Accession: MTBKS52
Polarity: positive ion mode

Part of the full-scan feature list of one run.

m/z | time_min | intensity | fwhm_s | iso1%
669.837 | 0.70 | 2.4e2 | 4 | -
385.915 | 0.70 | 1.1e2 | 4 | -
109.999 | 0.71 | 7.9e2 | 3 | -
223.986 | 0.71 | 5.0e2 | 5 | -
182.960 | 0.71 | 4.8e2 | 4 | -
640.880 | 0.71 | 4.5e2 | 4 | -
638.878 | 0.71 | 3.5e2 | 4 | -
641.874 | 0.71 | 3.3e2 | 4 | 67
213.915 | 0.71 | 3.2e2 | 5 | -
112.005 | 0.71 | 3.1e2 | 5 | -
639.881 | 0.71 | 2.9e2 | 4 | -
671.832 | 0.71 | 2.8e2 | 3 | 62
382.926 | 0.71 | 2.4e2 | 4 | -
670.834 | 0.71 | 2.3e2 | 4 | -
225.987 | 0.71 | 2.2e2 | 4 | -
224.989 | 0.71 | 2.0e2 | 4 | -
384.923 | 0.71 | 2.0e2 | 4 | -
413.880 | 0.71 | 1.9e2 | 4 | -
184.961 | 0.71 | 1.9e2 | 4 | 17
114.988 | 0.71 | 1.7e2 | 5 | -
128.019 | 0.71 | 1.5e2 | 5 | -
202.969 | 0.71 | 1.3e2 | 3 | -
201.974 | 0.71 | 1.3e2 | 3 | -
151.036 | 0.71 | 1.2e2 | 5 | -
299.899 | 0.71 | 1.2e2 | 4 | -
415.875 | 0.71 | 1.1e2 | 4 | -
214.917 | 0.71 | 1.1e2 | 5 | -
444.833 | 0.71 | 1.0e2 | 3 | -
200.971 | 0.72 | 3.4e2 | 4 | -
254.941 | 0.72 | 2.6e2 | 4 | 28
140.962 | 0.72 | 2.6e2 | 4 | -
183.964 | 0.72 | 1.7e2 | 4 | -
268.947 | 0.72 | 1.6e2 | 4 | -
414.885 | 0.72 | 1.2e2 | 3 | -
644.860 | 0.72 | 1.0e2 | 3 | -
111.008 | 0.73 | 3.2e2 | 4 | -
383.930 | 0.73 | 1.5e2 | 4 | -
320.863 | 0.76 | 9.9e2 | 2 | -
542.728 | 0.78 | 7.3e2 | 3 | -
458.766 | 0.78 | 5.9e2 | 3 | -
544.727 | 0.78 | 3.9e2 | 3 | -
526.755 | 0.78 | 3.6e2 | 3 | -
274.874 | 0.78 | 3.5e2 | 4 | -
442.794 | 0.78 | 3.0e2 | 3 | -
460.765 | 0.78 | 2.9e2 | 3 | -
528.753 | 0.78 | 1.7e2 | 3 | -
190.912 | 0.78 | 1.2e2 | 3 | -
358.835 | 0.78 | 1.1e2 | 3 | -
610.716 | 0.78 | 1.1e2 | 2 | -
444.792 | 0.78 | 1.0e2 | 2 | -
632.649 | 0.79 | 3.5e2 | 3 | -
716.611 | 0.79 | 3.0e2 | 2 | -
718.610 | 0.79 | 2.5e2 | 2 | -
124.923 | 0.79 | 2.2e2 | 3 | -
634.643 | 0.79 | 2.1e2 | 2 | -
618.671 | 0.79 | 1.2e2 | 2 | -
290.844 | 0.79 | 3.3e3 | 3 | 5
206.880 | 0.79 | 1.8e3 | 3 | -
122.922 | 0.79 | 1.2e3 | 4 | -
208.885 | 0.79 | 5.8e2 | 3 | -
380.764 | 0.79 | 4.1e2 | 2 | -
548.689 | 0.79 | 2.4e2 | 2 | -
112.896 | 0.81 | 5.3e2 | 2 | -
204.870 | 0.82 | 1.9e2 | 2 | -
185.032 | 0.83 | 1.2e3 | 2 | -
104.101 | 0.83 | 5.9e2 | 3 | -
175.117 | 0.83 | 5.3e2 | 2 | -
171.017 | 0.83 | 1.8e2 | 2 | -
187.031 | 0.83 | 1.0e2 | 3 | -
310.826 | 0.84 | 1.6e2 | 4 | -
348.775 | 0.84 | 1.0e2 | 3 | -
130.045 | 0.85 | 6.0e2 | 4 | -
174.894 | 0.85 | 2.1e2 | 5 | -
258.110 | 0.85 | 1.4e2 | 3 | -
148.056 | 0.85 | 6.4e2 | 4 | -
147.074 | 0.85 | 5.6e2 | 4 | -
102.054 | 0.85 | 1.8e2 | 3 | -
104.069 | 0.86 | 3.7e2 | 3 | -
215.018 | 0.86 | 1.5e2 | 3 | -
219.025 | 0.88 | 2.3e2 | 4 | -
455.110 | 0.89 | 1.7e3 | 3 | -
293.062 | 0.90 | 4.5e2 | 3 | -
457.112 | 0.90 | 2.4e2 | 2 | -
591.042 | 0.90 | 1.1e2 | 2 | -
294.065 | 0.90 | 1.8e2 | 3 | -
517.005 | 0.90 | 1.3e2 | 2 | -
116.068 | 0.91 | 4.5e2 | 2 | -
489.191 | 0.91 | 2.6e2 | 6 | -
148.060 | 0.92 | 3.5e2 | 7 | -
543.127 | 0.93 | 1.3e3 | 3 | 24
335.061 | 0.93 | 5.0e2 | 2 | -
276.117 | 0.93 | 4.7e2 | 3 | -
343.122 | 0.93 | 4.2e2 | 3 | -
705.180 | 0.93 | 4.0e2 | 2 | 36
127.037 | 0.93 | 3.1e2 | 3 | -
145.049 | 0.93 | 2.6e2 | 3 | -
505.174 | 0.93 | 2.6e2 | 3 | -
277.107 | 0.93 | 1.9e2 | 3 | -
685.235 | 0.93 | 1.7e2 | 3 | 34
523.182 | 0.93 | 1.6e2 | 3 | -
123.054 | 0.93 | 1.6e2 | 2 | -
1047.296 | 0.93 | 1.6e2 | 2 | 48
361.135 | 0.93 | 1.4e2 | 3 | -
487.161 | 0.93 | 1.3e2 | 2 | -
326.114 | 0.93 | 1.3e2 | 3 | -
163.061 | 0.93 | 1.3e2 | 3 | -
527.149 | 0.93 | 1.2e2 | 4 | -
136.062 | 0.93 | 1.0e2 | 3 | -
503.205 | 0.94 | 2.3e2 | 3 | -
289.092 | 0.94 | 1.6e2 | 3 | -
219.099 | 0.94 | 1.2e2 | 3 | -
348.067 | 0.95 | 7.5e2 | 3 | 18
1065.304 | 0.95 | 2.8e2 | 5 | 43
1407.421 | 0.95 | 1.8e2 | 4 | 71
476.162 | 0.95 | 1.8e2 | 12 | 17
279.045 | 0.95 | 1.2e2 | 6 | -
1749.544 | 0.95 | 1.2e2 | 4 | 96
1750.027 | 0.95 | 1.1e2 | 3 | 107
381.062 | 0.96 | 3.9e3 | 11 | -
382.073 | 0.96 | 1.3e3 | 10 | -
383.075 | 0.96 | 9.8e2 | 9 | 19
723.192 | 0.96 | 7.0e2 | 3 | 29
365.101 | 0.96 | 6.4e2 | 10 | 16
460.199 | 0.96 | 5.1e2 | 3 | 22
707.209 | 0.96 | 1.7e2 | 6 | 31
738.148 | 0.96 | 1.0e2 | 10 | -
118.085 | 0.96 | 2.8e2 | 3 | -
1543.352 | 0.96 | 1.0e2 | 6 | 64
277.032 | 0.97 | 2.0e2 | 8 | 11
797.126 | 0.97 | 1.2e2 | 3 | -
242.989 | 0.98 | 3.1e2 | 4 | -
623.058 | 0.99 | 1.2e2 | 3 | -
517.003 | 1.00 | 1.7e2 | 8 | -
859.119 | 1.00 | 1.5e2 | 7 | 38
484.113 | 1.33 | 3.2e2 | 2 | 21
118.085 | 1.33 | 1.9e2 | 3 | -
219.099 | 1.33 | 1.2e2 | 4 | -
277.032 | 1.34 | 1.5e2 | 3 | -
348.067 | 1.34 | 8.7e2 | 3 | -
133.032 | 1.44 | 1.3e2 | 6 | -
150.058 | 1.45 | 1.9e2 | 7 | -
242.988 | 1.50 | 2.1e2 | 5 | -
169.012 | 1.51 | 1.9e2 | 4 | -
227.016 | 1.51 | 1.3e2 | 4 | -
242.991 | 1.51 | 1.7e2 | 6 | -
393.982 | 1.52 | 1.1e2 | 3 | 23
129.018 | 1.52 | 1.0e2 | 5 | -
139.003 | 1.53 | 1.2e2 | 4 | 9
337.088 | 1.56 | 1.4e2 | 5 | 33
123.042 | 1.81 | 3.5e2 | 7 | 12
643.168 | 1.82 | 5.2e2 | 3 | 25
322.081 | 1.83 | 4.5e2 | 4 | -
330.058 | 1.83 | 1.7e2 | 3 | 18
130.050 | 1.83 | 1.3e2 | 4 | -
514.125 | 1.83 | 1.2e2 | 3 | -
322.587 | 1.84 | 1.1e2 | 3 | -
332.133 | 1.84 | 1.9e2 | 4 | 25
229.154 | 1.85 | 1.2e2 | 7 | -
165.053 | 1.89 | 4.2e2 | 10 | -
613.156 | 1.89 | 6.1e2 | 3 | 27
182.078 | 1.89 | 5.9e2 | 5 | 16
307.076 | 1.89 | 4.9e2 | 4 | 23
136.074 | 1.89 | 2.6e2 | 5 | -
484.114 | 1.89 | 1.7e2 | 4 | -
101.022 | 1.89 | 1.6e2 | 6 | -
307.582 | 1.89 | 1.5e2 | 4 | -
346.054 | 1.90 | 1.7e2 | 3 | 16
348.067 | 1.96 | 4.0e2 | 3 | 17
132.100 | 1.96 | 3.2e2 | 4 | -
269.107 | 1.99 | 6.4e2 | 4 | -
136.059 | 1.99 | 5.5e2 | 3 | 11
270.106 | 1.99 | 1.2e2 | 4 | -
132.098 | 2.05 | 5.3e2 | 4 | -
152.056 | 2.05 | 2.1e2 | 4 | -
284.098 | 2.05 | 1.2e2 | 4 | -
346.113 | 2.12 | 1.4e2 | 4 | -
334.159 | 2.13 | 1.1e2 | 5 | -
334.164 | 2.14 | 1.1e2 | 4 | -
229.152 | 2.17 | 1.4e2 | 6 | -
261.146 | 2.19 | 1.0e2 | 4 | -
335.132 | 2.28 | 1.1e2 | 4 | -
538.126 | 2.31 | 1.0e2 | 4 | -
305.120 | 2.44 | 1.5e2 | 3 | 16
167.090 | 2.55 | 1.7e2 | 3 | -
121.083 | 2.56 | 1.2e2 | 3 | -
384.114 | 2.65 | 2.5e2 | 3 | 21
281.149 | 2.68 | 1.2e2 | 3 | -
220.115 | 2.71 | 4.7e2 | 2 | -
404.148 | 2.71 | 1.8e2 | 4 | 22
308.091 | 2.71 | 1.7e2 | 4 | -
242.101 | 2.71 | 1.3e2 | 3 | -
219.132 | 2.73 | 2.6e2 | 3 | -
219.052 | 2.78 | 1.7e2 | 5 | -
259.042 | 2.79 | 1.7e2 | 3 | -
219.049 | 2.85 | 2.1e2 | 4 | -
259.042 | 2.85 | 1.9e2 | 4 | -
203.137 | 2.86 | 1.7e2 | 3 | -
233.148 | 2.86 | 1.5e2 | 2 | -
363.161 | 2.91 | 1.1e2 | 3 | -
474.170 | 2.93 | 8.2e2 | 3 | 24
319.135 | 2.93 | 2.7e2 | 3 | -
298.095 | 3.04 | 1.0e2 | 3 | -
501.121 | 3.05 | 2.7e2 | 3 | 30
231.170 | 3.10 | 1.0e2 | 3 | -
235.144 | 3.10 | 1.7e2 | 3 | -
229.155 | 3.12 | 1.1e2 | 8 | -
448.189 | 3.14 | 9.1e2 | 3 | 26
188.066 | 3.20 | 6.6e2 | 2 | -
189.073 | 3.20 | 1.2e2 | 3 | -
205.097 | 3.20 | 2.8e2 | 3 | 16
307.168 | 3.24 | 2.1e2 | 4 | 18
561.239 | 3.26 | 5.7e2 | 3 | 27
359.228 | 3.31 | 1.1e2 | 3 | -
757.216 | 3.35 | 1.9e2 | 3 | -
231.169 | 3.36 | 2.9e2 | 3 | -
730.162 | 3.36 | 1.3e2 | 3 | 41
916.227 | 3.37 | 1.0e2 | 2 | 48
787.224 | 3.48 | 1.5e2 | 3 | 41
611.158 | 3.51 | 1.8e2 | 3 | 29
347.130 | 3.56 | 2.5e2 | 3 | -
438.189 | 3.57 | 1.8e2 | 3 | -
436.172 | 3.59 | 1.0e2 | 7 | -
613.135 | 3.60 | 1.2e2 | 4 | 28
1161.287 | 3.61 | 2.3e2 | 3 | 65
563.137 | 3.61 | 1.7e2 | 3 | 32
603.131 | 3.61 | 1.6e2 | 3 | 38
580.140 | 3.61 | 1.5e2 | 3 | -
581.141 | 3.62 | 4.7e3 | 5 | 47
579.135 | 3.62 | 1.0e2 | 2 | -
438.183 | 3.64 | 1.7e2 | 5 | -
436.176 | 3.64 | 1.1e2 | 9 | 28
449.105 | 3.67 | 1.2e2 | 4 | 27
437.201 | 3.73 | 1.2e2 | 2 | -
595.164 | 3.79 | 4.2e2 | 3 | 27
265.152 | 3.79 | 1.2e2 | 2 | -
584.157 | 3.81 | 1.6e2 | 4 | -
613.140 | 3.81 | 1.3e2 | 6 | 31
727.203 | 3.83 | 1.0e2 | 3 | -
406.161 | 3.84 | 1.5e2 | 9 | -
408.177 | 3.86 | 2.5e2 | 3 | 32
603.130 | 3.86 | 1.8e2 | 6 | 36
582.150 | 3.86 | 2.4e3 | 3 | 32
1161.285 | 3.86 | 2.3e2 | 3 | 59
563.141 | 3.86 | 2.3e2 | 4 | -
580.139 | 3.86 | 1.7e2 | 6 | -
245.184 | 3.87 | 2.2e2 | 3 | -
422.158 | 3.87 | 1.5e2 | 2 | -
1145.292 | 3.88 | 1.5e2 | 2 | -
566.153 | 3.89 | 2.5e3 | 3 | 29
547.144 | 3.89 | 2.6e2 | 3 | -
723.089 | 3.91 | 1.3e2 | 3 | -
1274.232 | 3.92 | 1.5e2 | 4 | 107
612.161 | 3.93 | 5.7e3 | 3 | 38
449.104 | 3.93 | 5.9e2 | 3 | 25
1221.311 | 3.93 | 5.0e2 | 3 | 61
610.147 | 3.93 | 3.7e2 | 4 | -
1831.470 | 3.93 | 2.5e2 | 3 | 87
612.730 | 3.93 | 2.5e2 | 3 | -
609.143 | 3.93 | 2.3e2 | 4 | -
613.925 | 3.93 | 2.1e2 | 3 | -
643.147 | 3.93 | 2.0e2 | 4 | 30
1243.289 | 3.93 | 1.2e2 | 3 | 64
633.142 | 3.94 | 1.9e2 | 5 | 32
664.072 | 3.94 | 1.7e2 | 5 | -
665.078 | 3.94 | 1.6e2 | 5 | 30
757.214 | 3.97 | 1.9e2 | 2 | 44
422.159 | 3.97 | 1.6e2 | 3 | -
291.176 | 3.98 | 1.1e2 | 3 | -
595.163 | 4.00 | 4.6e2 | 3 | 36
337.055 | 4.02 | 1.6e2 | 5 | -
587.136 | 4.05 | 1.0e2 | 3 | -
566.154 | 4.07 | 1.8e3 | 3 | 31
245.186 | 4.07 | 2.2e2 | 4 | -
547.144 | 4.07 | 1.6e2 | 3 | 25
341.077 | 4.08 | 2.2e2 | 4 | -
727.209 | 4.08 | 1.8e2 | 2 | 37
340.068 | 4.08 | 1.1e3 | 3 | -
730.039 | 4.08 | 2.4e2 | 4 | 69
1069.114 | 4.08 | 1.7e2 | 3 | 39
699.114 | 4.08 | 1.3e2 | 2 | -
1406.174 | 4.08 | 1.1e2 | 2 | 99
341.082 | 4.09 | 2.8e2 | 4 | -
787.225 | 4.09 | 1.8e2 | 3 | -
437.986 | 4.09 | 1.2e2 | 4 | -
450.105 | 4.12 | 1.2e3 | 2 | -
448.097 | 4.12 | 2.0e2 | 3 | -
431.093 | 4.12 | 1.5e2 | 3 | -
566.154 | 4.16 | 3.3e3 | 4 | 31
547.139 | 4.16 | 3.7e2 | 5 | 31
587.134 | 4.16 | 2.3e2 | 5 | -
1693.455 | 4.16 | 1.0e2 | 3 | 78
547.143 | 4.17 | 3.5e2 | 5 | 33
1151.278 | 4.17 | 1.3e2 | 4 | 66
303.141 | 4.18 | 1.1e2 | 2 | -
563.208 | 4.19 | 1.2e2 | 3 | -
598.169 | 4.28 | 6.3e2 | 4 | 24
595.870 | 4.28 | 3.8e2 | 3 | -
596.162 | 4.29 | 6.7e3 | 4 | -
597.173 | 4.29 | 2.8e3 | 4 | -
433.108 | 4.29 | 9.8e2 | 4 | -
597.406 | 4.29 | 3.8e2 | 3 | -
598.395 | 4.29 | 2.3e2 | 2 | -
595.742 | 4.29 | 2.2e2 | 3 | -
1212.299 | 4.29 | 1.3e2 | 4 | 58
617.146 | 4.30 | 2.4e2 | 6 | -
1242.232 | 4.30 | 2.1e2 | 4 | 103
1783.478 | 4.30 | 1.4e2 | 3 | 118
598.583 | 4.30 | 1.3e2 | 5 | -
597.570 | 4.30 | 1.3e2 | 2 | -
648.075 | 4.31 | 1.8e2 | 5 | -
649.080 | 4.31 | 1.6e2 | 6 | -
480.218 | 4.34 | 9.8e2 | 3 | 32
757.193 | 4.38 | 4.9e3 | 4 | 55
565.150 | 4.39 | 5.0e2 | 3 | 33
179.071 | 4.39 | 1.7e2 | 3 | -
395.092 | 4.39 | 1.4e2 | 2 | -
779.178 | 4.39 | 1.4e2 | 2 | 31
787.202 | 4.42 | 6.6e3 | 3 | 38
626.175 | 4.42 | 6.4e3 | 4 | 35
482.235 | 4.42 | 5.7e2 | 3 | 28
463.120 | 4.42 | 4.5e2 | 3 | 29
626.759 | 4.42 | 3.1e2 | 2 | -
626.951 | 4.42 | 2.3e2 | 2 | -
627.461 | 4.42 | 2.2e2 | 3 | -
628.475 | 4.42 | 1.8e2 | 3 | -
1411.373 | 4.42 | 1.7e2 | 3 | 82
628.988 | 4.42 | 1.2e2 | 4 | -
625.764 | 4.42 | 1.2e2 | 3 | -
1271.329 | 4.43 | 1.3e2 | 3 | -
1302.249 | 4.43 | 1.3e2 | 4 | 94
679.094 | 4.43 | 1.2e2 | 5 | 31
647.157 | 4.44 | 2.3e2 | 4 | -
480.218 | 4.47 | 8.8e2 | 3 | 29
468.233 | 4.47 | 1.3e2 | 2 | -
482.235 | 4.51 | 4.6e2 | 3 | 29
653.133 | 4.52 | 1.7e2 | 3 | -
801.221 | 4.52 | 1.0e2 | 4 | 48
683.141 | 4.53 | 1.2e3 | 3 | 30
579.169 | 4.54 | 1.3e2 | 3 | 36
433.106 | 4.56 | 1.3e3 | 4 | 28
757.197 | 4.58 | 1.1e2 | 3 | 47
339.069 | 4.63 | 4.8e2 | 4 | -
340.076 | 4.64 | 1.1e2 | 4 | -
543.182 | 4.65 | 1.7e2 | 3 | 29
520.186 | 4.65 | 1.2e2 | 4 | -
503.187 | 4.66 | 9.2e2 | 3 | 33
323.127 | 4.66 | 2.2e2 | 3 | -
341.135 | 4.66 | 2.2e2 | 3 | 28
593.147 | 4.66 | 1.5e2 | 3 | 34
538.225 | 4.66 | 1.4e2 | 3 | -
757.193 | 4.67 | 5.5e2 | 3 | 38
787.205 | 4.68 | 3.1e2 | 3 | 46
609.175 | 4.68 | 1.0e2 | 3 | 38
147.042 | 4.68 | 3.0e2 | 3 | -
331.151 | 4.69 | 1.6e2 | 3 | 24
463.117 | 4.72 | 1.1e3 | 3 | 29
449.104 | 4.74 | 4.1e2 | 4 | 30
339.071 | 4.74 | 2.3e2 | 3 | -
655.185 | 4.75 | 1.1e2 | 3 | -
823.196 | 4.84 | 1.5e2 | 4 | -
147.044 | 4.84 | 1.5e2 | 4 | -
802.225 | 4.85 | 5.3e3 | 3 | 31
741.197 | 4.86 | 6.2e3 | 3 | 38
493.129 | 4.87 | 1.1e3 | 3 | 29
331.076 | 4.87 | 1.0e3 | 3 | 24
772.210 | 4.88 | 7.5e3 | 4 | 31
793.193 | 4.89 | 2.6e2 | 4 | 34
825.133 | 4.89 | 1.5e2 | 3 | 36
1541.411 | 4.89 | 1.4e2 | 4 | -
824.131 | 4.89 | 1.2e2 | 3 | -
655.185 | 4.91 | 7.1e2 | 3 | 27
347.076 | 4.91 | 2.6e2 | 3 | -
385.127 | 4.91 | 1.5e2 | 3 | 23
509.125 | 4.91 | 1.3e2 | 3 | 20
515.151 | 4.95 | 3.2e2 | 3 | -
567.167 | 4.96 | 1.3e2 | 4 | 29
671.186 | 4.99 | 2.0e2 | 4 | 39
639.187 | 5.04 | 1.9e3 | 3 | 32
609.177 | 5.07 | 1.7e2 | 3 | 30
589.190 | 5.07 | 1.5e2 | 3 | 35
577.152 | 5.10 | 8.2e2 | 3 | 30
509.128 | 5.10 | 1.1e2 | 4 | -
447.180 | 5.11 | 1.9e2 | 3 | -
625.174 | 5.12 | 5.4e2 | 3 | 32
317.028 | 5.12 | 1.0e2 | 5 | -
741.199 | 5.12 | 1.0e3 | 3 | 38
787.204 | 5.14 | 1.2e2 | 3 | -
801.221 | 5.16 | 3.2e2 | 3 | 49
771.210 | 5.17 | 1.0e3 | 4 | 38
353.084 | 5.23 | 6.3e2 | 3 | 20
859.189 | 5.26 | 4.4e2 | 3 | 42
493.112 | 5.30 | 4.7e3 | 2 | -
494.124 | 5.30 | 2.2e3 | 3 | -
985.256 | 5.30 | 1.9e3 | 3 | 50
495.138 | 5.30 | 6.7e2 | 3 | 20
331.080 | 5.30 | 1.3e2 | 5 | 19
1038.174 | 5.30 | 1.3e2 | 4 | -
492.119 | 5.31 | 1.2e2 | 4 | -
522.247 | 5.31 | 1.0e2 | 5 | -
463.119 | 5.33 | 5.1e2 | 3 | 27
